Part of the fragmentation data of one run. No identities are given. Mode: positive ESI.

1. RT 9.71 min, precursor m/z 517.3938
strong (>30%): 233.1189 517.3924
medium (5-30%): 234.1215 235.1313
weak (<5%): 515.3727

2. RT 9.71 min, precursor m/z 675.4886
strong (>30%): 675.4889 673.4765
medium (5-30%): 365.1395 417.2314 337.1109
weak (<5%): 672.4639 265.9660 357.2845 226.9549 317.1772

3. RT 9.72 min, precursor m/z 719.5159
strong (>30%): 719.5157 264.2726
medium (5-30%): 518.5007 717.5020 265.2753 536.5109 438.2944 252.2721 537.5167 519.5001
weak (<5%): 282.2869 525.3570 506.5006 447.2979

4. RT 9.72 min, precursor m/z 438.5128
strong (>30%): 438.5101
medium (5-30%): 436.3990
weak (<5%): 436.2796 150.1302

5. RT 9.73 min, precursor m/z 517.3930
strong (>30%): 233.1186 517.3962
medium (5-30%): 234.1225 235.1334
weak (<5%): 261.1469

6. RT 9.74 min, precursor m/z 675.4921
strong (>30%): 675.4888
medium (5-30%): 673.4698 365.1414 417.2300
weak (<5%): 337.1127 672.4649 672.5043 672.5629 226.9534 184.0755 319.1924 317.1768 357.2923 673.3760

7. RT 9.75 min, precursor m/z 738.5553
strong (>30%): 738.5583
weak (<5%): 735.5458 736.5472 736.4923 454.2911 563.3804 467.3196 525.3561 484.3260 351.2296 438.2970 443.3400 680.4801 455.2976

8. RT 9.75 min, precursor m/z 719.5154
strong (>30%): 264.2729 719.5144
medium (5-30%): 518.5009 252.2725 265.2756 536.5099 282.2846 519.5024 506.5011 717.4963 537.5159 698.5646 272.2633 253.2738

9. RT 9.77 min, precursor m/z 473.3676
strong (>30%): 473.3668
weak (<5%): 471.3611 135.0074 337.1060

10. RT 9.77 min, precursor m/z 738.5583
strong (>30%): 738.5575
weak (<5%): 735.5320 736.5547 736.5100 389.2582 467.3146 438.2960 505.3452 735.6277 560.5093 679.4602 735.1724 454.3037 625.4219

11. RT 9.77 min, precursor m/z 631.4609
strong (>30%): 631.4620
medium (5-30%): 629.5048 629.4504
weak (<5%): 226.9554 158.9661 90.9776 628.4149 362.9349 628.4911 450.8105

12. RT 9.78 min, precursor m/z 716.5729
strong (>30%): 264.2727 518.5005
medium (5-30%): 265.2763 536.5108 252.2736 519.5042 282.2845 698.5656 537.5162 164.9237 520.5172 506.5015 233.1521
weak (<5%): 699.5663

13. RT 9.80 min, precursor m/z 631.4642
strong (>30%): 631.4623
medium (5-30%): 226.9556 629.4493 158.9648
weak (<5%): 629.5027 90.9755 628.5092 628.4382 209.0827

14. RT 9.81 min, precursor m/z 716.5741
strong (>30%): 264.2733
medium (5-30%): 518.4999 265.2761 252.2722 536.5108 282.2831 519.5019 506.4977 698.5637 232.9099 164.9223 520.5121 537.5135 272.2630

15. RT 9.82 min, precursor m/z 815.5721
strong (>30%): 815.5701
weak (<5%): 813.6270 337.1096 447.2981 678.6111 117.0933 679.4696 737.5078 813.5863 226.9532 621.4169 365.1475 157.1046 505.3455

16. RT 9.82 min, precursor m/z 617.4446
strong (>30%): 617.4470
medium (5-30%): 615.4296 333.1740 540.0138
weak (<5%): 331.1560 614.6017 477.9940 164.9222 331.9566 558.0260 615.5934 615.5385 307.3206 476.0020

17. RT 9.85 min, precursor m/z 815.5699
strong (>30%): 815.5721
weak (<5%): 678.6168 117.0931 389.2594 337.1081 447.2999 813.5569 505.3374 634.5822 621.4232 506.3420 813.6279 796.5526 563.3799

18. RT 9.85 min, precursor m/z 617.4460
strong (>30%): 617.4457
medium (5-30%): 333.1700 615.4329 331.1565 540.0133
weak (<5%): 558.0236 164.9221 334.1705 615.5338 477.9915 614.6094 614.5108 332.1602 456.0003

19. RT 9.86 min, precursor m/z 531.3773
strong (>30%): 531.3741
medium (5-30%): 529.3884 375.2935
weak (<5%): 226.9566 376.2969 247.1346 417.3022 529.5402

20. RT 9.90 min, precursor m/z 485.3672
strong (>30%): 485.3671 201.0915
medium (5-30%): 202.0966
weak (<5%): 90.9749 226.9518

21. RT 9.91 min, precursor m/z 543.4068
strong (>30%): 543.4095
medium (5-30%): 261.1515
weak (<5%): 541.3974 541.4620 264.2749 540.4380 262.1518 250.2585 289.1787 541.3583 501.5251

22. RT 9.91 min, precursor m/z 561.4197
strong (>30%): 561.4199
medium (5-30%): 264.2714 559.4076
weak (<5%): 282.2793 279.1600 559.5220 226.9574 158.9685 558.4338 302.1851 301.1841 275.1318 249.1132 544.4825

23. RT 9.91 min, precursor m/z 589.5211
strong (>30%): 587.4351
medium (5-30%): 589.5239 317.1769 587.5102 587.5565 142.9408
weak (<5%): 307.1933

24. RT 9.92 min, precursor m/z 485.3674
strong (>30%): 485.3666 201.0914
medium (5-30%): 202.0930
weak (<5%): 216.9280 483.3579

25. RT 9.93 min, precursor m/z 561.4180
strong (>30%): 561.4193
medium (5-30%): 275.1296 559.4020
weak (<5%): 264.2725 158.9680 279.1611 558.4288 282.2927 276.1331 226.9515 249.1143 559.5161 90.9780 240.9257

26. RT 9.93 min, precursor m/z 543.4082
strong (>30%): 543.4098
medium (5-30%): 261.1502
weak (<5%): 541.4504 541.3922 262.1512 389.3040 501.5183 289.1857

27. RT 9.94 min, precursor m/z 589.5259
strong (>30%): 587.4359
medium (5-30%): 589.5253 587.5095 587.5558 317.1788 142.9398

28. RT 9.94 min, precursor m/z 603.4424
strong (>30%): 603.4454 324.2090 601.4393
medium (5-30%): 267.1362 325.2121 317.1788 131.0127 319.1919 600.4420 158.9667 601.5436
weak (<5%): 227.1113 174.0663 253.1186

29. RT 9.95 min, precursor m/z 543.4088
strong (>30%): 543.4097
medium (5-30%): 261.1494
weak (<5%): 541.4590 389.3088 485.3726 289.1832 541.3858 226.9559 250.2588 158.9662 540.4534

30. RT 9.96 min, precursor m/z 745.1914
strong (>30%): 745.1877 741.5823
medium (5-30%): 742.5804 743.5912 262.2594 743.5355 725.8422 725.5023 726.1755
weak (<5%): 463.3612 438.2929 741.4871 679.4798 678.6054

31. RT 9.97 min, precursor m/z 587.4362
strong (>30%): 587.4345
medium (5-30%): 317.1769 411.3728 301.1473 585.4214 585.4795
weak (<5%): 315.1632 318.1789 303.1596 412.3751 307.1945 584.4672 301.1848 302.1451

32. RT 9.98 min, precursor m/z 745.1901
strong (>30%): 745.1910
medium (5-30%): 741.5801 742.5787 262.2558 743.5646 725.8423 743.5149 725.5117
weak (<5%): 726.1724 487.3026 164.9244 463.3630 525.3575 438.2954

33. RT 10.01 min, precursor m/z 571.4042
strong (>30%): 315.1611 571.4023
medium (5-30%): 316.1652 417.3364 164.9237 569.4232 418.3420
weak (<5%): 569.4881 317.1738

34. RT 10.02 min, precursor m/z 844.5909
strong (>30%): 844.5929
weak (<5%): 842.5933 841.9338 841.5943 841.6822 505.3380 389.2593 226.9552 737.5121 842.6798 563.3745 621.4229 447.2970 222.8813

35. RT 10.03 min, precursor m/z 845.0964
strong (>30%): 845.0955
weak (<5%): 843.5776 842.6028 841.5918 841.9158 841.6730 186.1280 175.1323 842.2692 157.1047 737.5053 621.4292 842.7006 447.3021

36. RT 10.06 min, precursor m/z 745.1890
strong (>30%): 745.1891
medium (5-30%): 262.2568
weak (<5%): 741.5733 743.5344 438.2976 743.5785 467.3128 742.5955 280.2664 263.2564 544.5262 409.2743 742.5424 463.3605

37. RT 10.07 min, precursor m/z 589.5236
strong (>30%): 589.5242 587.4385
medium (5-30%): 587.5112 587.5580 142.9400 333.2806
weak (<5%): 334.2856 586.4279 303.1610 455.3572 302.1481 586.4854 149.0626 456.3537

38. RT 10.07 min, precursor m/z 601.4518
strong (>30%): 317.1770 601.4510
medium (5-30%): 318.1804 599.4333 315.1600

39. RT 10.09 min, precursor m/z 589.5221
strong (>30%): 589.5238
medium (5-30%): 587.4337 587.5507 587.5098 142.9398 333.2833
weak (<5%): 303.1610 455.3431 334.2837 587.3607 305.1729

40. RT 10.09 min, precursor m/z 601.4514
strong (>30%): 317.1769 601.4498
medium (5-30%): 318.1802 315.1605 599.4342
weak (<5%): 411.3667

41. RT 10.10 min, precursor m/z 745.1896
strong (>30%): 745.1890
weak (<5%): 743.5538 743.5245 463.3607 742.5477 409.2732 447.3003 496.3362 467.3217 262.2600 438.2953 603.5495 725.5052 467.8154

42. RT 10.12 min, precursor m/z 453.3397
strong (>30%): 187.0387
medium (5-30%): 451.4072 453.3389 188.0451
weak (<5%): 450.3010

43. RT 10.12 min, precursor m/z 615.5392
strong (>30%): 615.5382
medium (5-30%): 333.2806 613.4164 164.9215 613.4547
weak (<5%): 317.1762 359.2246 307.3176 612.4833

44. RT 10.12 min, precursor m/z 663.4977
strong (>30%): 663.4985
medium (5-30%): 576.4650 661.4741 421.2721 660.4964
weak (<5%): 577.4727 128.0333 645.4937 403.2564 422.2754 158.9661 435.2866 412.3668

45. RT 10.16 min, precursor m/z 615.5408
strong (>30%): 615.5407
medium (5-30%): 333.2808
weak (<5%): 334.2870 613.4525 331.1978 306.2520 164.9234 216.9217 305.2479 226.9524 361.2459

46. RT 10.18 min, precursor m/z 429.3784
strong (>30%): 165.0928
medium (5-30%): 158.9652 90.9791 149.0986 191.1104 163.1143 166.0955 177.0941 429.3781 205.1237 226.9539 427.3412 175.1154 137.0961

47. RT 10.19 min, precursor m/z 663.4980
strong (>30%): 663.4995
medium (5-30%): 661.4703 421.2703 576.4701 660.4946 577.4723
weak (<5%): 645.4858 403.2552 128.0364 327.2310 422.2747 226.9541 660.5629 646.4932

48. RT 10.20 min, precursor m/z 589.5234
strong (>30%): 589.5227
medium (5-30%): 333.2812
weak (<5%): 587.5015 587.5544 334.2861 142.9412 587.4335 311.3015 265.2565 279.2353 586.4207 247.2469 331.2056 158.9653

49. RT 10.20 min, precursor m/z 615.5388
strong (>30%): 615.5408
medium (5-30%): 333.2814
weak (<5%): 305.2488 334.2838 331.1922 613.4509 612.4941 233.1183 164.9237 613.4977 545.4192 329.1786 613.4124 307.3179

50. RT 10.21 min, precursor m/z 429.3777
strong (>30%): 165.0935 158.9653 90.9771
medium (5-30%): 191.1087 177.0948 429.3791 226.9558 205.1264 166.0984 219.1422 163.1133 175.1153 178.0935 149.1000

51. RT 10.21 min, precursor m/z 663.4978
strong (>30%): 663.4966 661.4731
medium (5-30%): 660.4869 421.2733 576.4628 422.2729 577.4739 164.9208 128.0324
weak (<5%): 226.9514 403.2662 661.5910 625.4244

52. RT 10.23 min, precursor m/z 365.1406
strong (>30%): 365.1409 158.9663 90.9776
medium (5-30%): 243.1070 226.9572 105.0386
weak (<5%): 363.2174

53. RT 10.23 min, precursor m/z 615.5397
strong (>30%): 615.5400
medium (5-30%): 333.2815
weak (<5%): 334.2852 305.2480 233.1196 613.4576 545.4251 307.3146 613.5247 164.9207 234.1226 546.4373 158.9657 333.2098

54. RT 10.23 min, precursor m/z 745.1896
strong (>30%): 745.1899
weak (<5%): 743.5814 743.5268 409.2739 525.3609 467.3165 496.3403 438.2983 741.5276 447.3017 737.5060 679.4713 463.3638 621.4259

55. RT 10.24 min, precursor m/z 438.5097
strong (>30%): 438.5083
medium (5-30%): 150.1310
weak (<5%): 186.2235 436.4006 71.0880

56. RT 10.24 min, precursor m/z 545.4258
strong (>30%): 233.1178 545.4236
medium (5-30%): 234.1226 543.4106 501.5238 261.1485 235.1301 231.1021 226.9543 251.1293 291.2067

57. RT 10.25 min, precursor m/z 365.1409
strong (>30%): 365.1418 90.9776
medium (5-30%): 158.9675 226.9523 243.1028 105.0353

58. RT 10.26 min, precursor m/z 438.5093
strong (>30%): 438.5098
medium (5-30%): 150.1292 418.4124
weak (<5%): 436.3974 151.1323 270.3217 214.2556 71.0852 186.2233

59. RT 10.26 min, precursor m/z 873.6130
strong (>30%): 873.6140
weak (<5%): 737.5039 871.5864 679.4646 117.0928 505.3385 593.2845 621.4254 563.3955 389.2538 447.2941 175.1359 615.5300 592.2786

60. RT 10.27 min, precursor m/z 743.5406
strong (>30%): 741.5339 741.5959 740.5271 447.2963 603.5356 554.3801 380.2489 467.3165 438.2933 621.4206 615.5377 351.2344 175.1377
medium (5-30%): 409.2754

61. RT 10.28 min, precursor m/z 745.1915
strong (>30%): 745.1893
weak (<5%): 438.2925 467.3161 743.5182 409.2727 505.3385 380.2519 447.2964 525.3616 741.5287 742.5504 583.3974 496.8397 737.5148

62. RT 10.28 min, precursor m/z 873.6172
strong (>30%): 873.6138
weak (<5%): 871.5862 117.0931 175.1366 679.4689 795.5513 621.4233 563.3797 505.3447 737.5084 389.2589 244.1687 869.6034 447.2914

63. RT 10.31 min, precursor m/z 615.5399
strong (>30%): 615.5391
medium (5-30%): 333.2812
weak (<5%): 317.1774 334.2840 305.2514 318.1826 613.4492 613.5100 333.2115 306.2487

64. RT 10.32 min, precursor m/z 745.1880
strong (>30%): 745.1891
weak (<5%): 743.5489 525.3558 438.2939 496.3460 742.5332 409.2724 737.5033 380.2512 117.0915 467.3094 554.3678 603.5395 679.4634

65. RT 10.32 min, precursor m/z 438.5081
strong (>30%): 438.5093
weak (<5%): 214.2567

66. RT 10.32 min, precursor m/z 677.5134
strong (>30%): 677.5157
medium (5-30%): 590.4824 435.2903 365.1416 675.4943
weak (<5%): 391.2520 337.1075 674.4713 591.4818 659.5095 348.2570 615.5364 436.2795 417.2844

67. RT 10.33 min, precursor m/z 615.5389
strong (>30%): 615.5392
medium (5-30%): 333.2807
weak (<5%): 317.1769 334.2861 305.2503 318.1815 306.2546 315.1597 612.4994 613.4470 613.5221

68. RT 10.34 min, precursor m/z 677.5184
strong (>30%): 677.5153
medium (5-30%): 435.2891 590.4824 365.1405 675.5228
weak (<5%): 615.5383 674.4898 616.5386 591.4860 337.1079 436.2921 391.2445 675.5800 659.4929

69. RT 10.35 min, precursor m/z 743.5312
strong (>30%): 741.5396 438.2953 741.5825 467.3199 485.2915 740.5266 525.3536 409.2727 615.5340 447.2970 380.2521 157.1226 554.3767 438.7969

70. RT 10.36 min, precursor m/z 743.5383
strong (>30%): 741.5359 737.5084 438.2920 467.3130 409.2648 438.7966 525.8640 615.5370 485.2907 679.4656 496.3456 447.2968 380.2532 740.5188

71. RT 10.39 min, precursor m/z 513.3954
strong (>30%): 513.3981 201.0922 142.9411
medium (5-30%): 202.0974 158.9672 510.4260
weak (<5%): 270.2813

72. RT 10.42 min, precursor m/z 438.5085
strong (>30%): 438.5087
weak (<5%): 270.3207 436.2791 436.3983

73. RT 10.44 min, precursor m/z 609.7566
strong (>30%): 609.7555
medium (5-30%): 607.5300 265.2560 121.1011
weak (<5%): 311.3039 606.4579 247.2484 333.2764 163.1540 301.1417 317.1772 315.1589 142.9412 226.9539

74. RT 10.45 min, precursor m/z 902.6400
strong (>30%): 902.6355
medium (5-30%): 337.1110 900.3055 899.9656 899.6287 900.6334
weak (<5%): 880.6212 900.9731 589.5227 338.1133 880.9543 881.2826 563.3777 389.2509

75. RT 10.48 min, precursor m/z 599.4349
strong (>30%): 315.1607 599.4355
medium (5-30%): 316.1621 317.1729 343.2286
weak (<5%): 445.3695 597.4534

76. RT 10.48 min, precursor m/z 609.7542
strong (>30%): 609.7565
medium (5-30%): 607.5351 265.2589 247.2452 606.4709 311.2928 135.1201
weak (<5%): 177.1647 546.4940 95.0842 157.1057

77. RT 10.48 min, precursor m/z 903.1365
strong (>30%): 903.1351
medium (5-30%): 337.1078 899.9750 900.2966
weak (<5%): 589.5295 899.6247 900.6207 338.1113 899.5535 900.7173 900.9538

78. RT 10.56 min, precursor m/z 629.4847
strong (>30%): 317.1760 629.4809 311.2978
medium (5-30%): 265.2553 247.2447 626.5086 318.1787 627.4700 312.3023 315.1602 97.1022
weak (<5%): 149.1346 135.1180

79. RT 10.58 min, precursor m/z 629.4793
strong (>30%): 317.1757 629.4806
medium (5-30%): 626.5115 318.1794 311.2967 265.2558 247.2455 627.5104 627.4694
weak (<5%): 135.1175

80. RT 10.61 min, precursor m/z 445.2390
strong (>30%): 443.3391
medium (5-30%): 445.2385 389.1749 315.1014 179.0707 259.0381
weak (<5%): 180.0718 231.0463

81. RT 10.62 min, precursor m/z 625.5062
strong (>30%): 625.5076 622.0347 317.1763
medium (5-30%): 623.0384 540.0129 315.1583 318.1764
weak (<5%): 476.0013 311.2966 265.2595

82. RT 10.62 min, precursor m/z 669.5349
strong (>30%): 669.5325
medium (5-30%): 629.3830 666.4680 615.5388 666.2131 666.5753 630.3822
weak (<5%): 667.5026 667.4602 667.5451 551.3323 387.2390 495.2712 665.9594

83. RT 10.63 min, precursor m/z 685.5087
strong (>30%): 401.2340 685.5063 615.5402 616.5399
medium (5-30%): 683.5007 683.5446 402.2401 683.4418 399.2178 333.2840 403.2437 682.5761 617.5442 682.6297

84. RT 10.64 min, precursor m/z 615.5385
strong (>30%): 615.5385
medium (5-30%): 333.2803
weak (<5%): 305.2480 334.2835

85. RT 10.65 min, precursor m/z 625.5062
strong (>30%): 625.5073 622.0354 317.1757
medium (5-30%): 623.0385 315.1598 540.0135 477.9929
weak (<5%): 318.1758 623.4737 623.5208 558.0227 311.2980

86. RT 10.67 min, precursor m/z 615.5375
strong (>30%): 615.5378
medium (5-30%): 333.2813
weak (<5%): 305.2491 334.2828 315.1610 613.4503 306.2529

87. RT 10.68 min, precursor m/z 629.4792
strong (>30%): 317.1755 629.4791
medium (5-30%): 626.5120 318.1801 627.4691 627.5082 315.1600
weak (<5%): 625.5029

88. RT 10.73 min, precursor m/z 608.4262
strong (>30%): 608.4255
medium (5-30%): 539.4503
weak (<5%): 247.2450 311.2959 605.4319 606.4736 164.9217 265.2626 540.4467 315.1555 129.9880 226.9550 158.9638 135.1188

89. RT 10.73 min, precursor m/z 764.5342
strong (>30%): 764.5344
weak (<5%): 745.1849 699.4993 744.8576 745.5161 700.5018 496.3369 761.5765 554.3792 447.2991 438.2971 467.3173 745.8506 762.5102

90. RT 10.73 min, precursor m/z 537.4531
strong (>30%): 537.4542
weak (<5%): 129.9871 265.9644 282.2829 535.4315 158.9669 534.4949 278.2840

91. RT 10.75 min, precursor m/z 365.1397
strong (>30%): 365.1406 90.9770
medium (5-30%): 158.9653 243.1012 226.9578 363.2218

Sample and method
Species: Homo sapiens
Mass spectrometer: impact
Sample: method: C18 RP-UHPLC, positive mode, Bruker Maxis Impact; material: Stool
Dataset: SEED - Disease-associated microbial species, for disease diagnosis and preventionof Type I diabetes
